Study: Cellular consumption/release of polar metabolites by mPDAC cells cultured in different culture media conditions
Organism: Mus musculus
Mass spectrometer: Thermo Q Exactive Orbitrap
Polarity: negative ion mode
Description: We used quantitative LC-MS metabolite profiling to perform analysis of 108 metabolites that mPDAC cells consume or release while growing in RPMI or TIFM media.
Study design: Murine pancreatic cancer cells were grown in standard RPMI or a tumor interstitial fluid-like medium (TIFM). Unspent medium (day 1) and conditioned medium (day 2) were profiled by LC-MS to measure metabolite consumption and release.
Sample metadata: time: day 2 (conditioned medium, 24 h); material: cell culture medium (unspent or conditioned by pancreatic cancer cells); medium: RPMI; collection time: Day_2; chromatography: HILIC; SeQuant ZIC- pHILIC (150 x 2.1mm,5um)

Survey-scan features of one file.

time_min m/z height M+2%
11.58 410.871 1.6e5 -
11.58 318.981 1.5e5 -
11.58 374.850 1.2e5 -
11.58 315.882 7.8e4 -
11.58 256.919 5.0e4 -
11.58 296.871 5.0e4 -
11.58 396.959 4.5e4 -
11.58 362.999 3.8e4 -
11.58 662.386 2.3e4 -
11.58 91.023 2.1e4 -
11.58 352.852 2.1e4 -
11.58 159.572 2.1e4 -
11.58 135.046 2.0e4 -
11.58 548.815 2.0e4 -
11.58 273.925 1.9e4 -
11.60 350.903 2.3e5 -
11.60 392.860 1.3e5 -
11.60 274.874 6.3e4 -
11.60 358.890 4.7e4 -
11.60 434.817 3.0e4 -
11.60 865.174 2.6e4 -
11.60 452.827 2.2e4 -
11.62 137.025 1.5e5 -
11.62 355.013 8.4e4 -
11.62 531.114 4.5e4 -
11.62 283.032 3.8e4 -
11.62 276.897 2.9e4 -
11.62 121.034 2.5e4 -
11.62 150.080 2.3e4 -
11.62 392.946 1.9e4 -
11.64 361.010 6.1e4 -
11.64 488.848 3.5e4 -
11.64 104.004 3.4e4 -
11.64 651.076 2.5e4 -
11.64 198.993 2.2e4 -
11.64 358.872 2.2e4 -
11.64 575.080 2.2e4 -
11.64 114.020 2.1e4 -
11.64 629.094 1.9e4 -
11.66 96.978 1.6e5 -
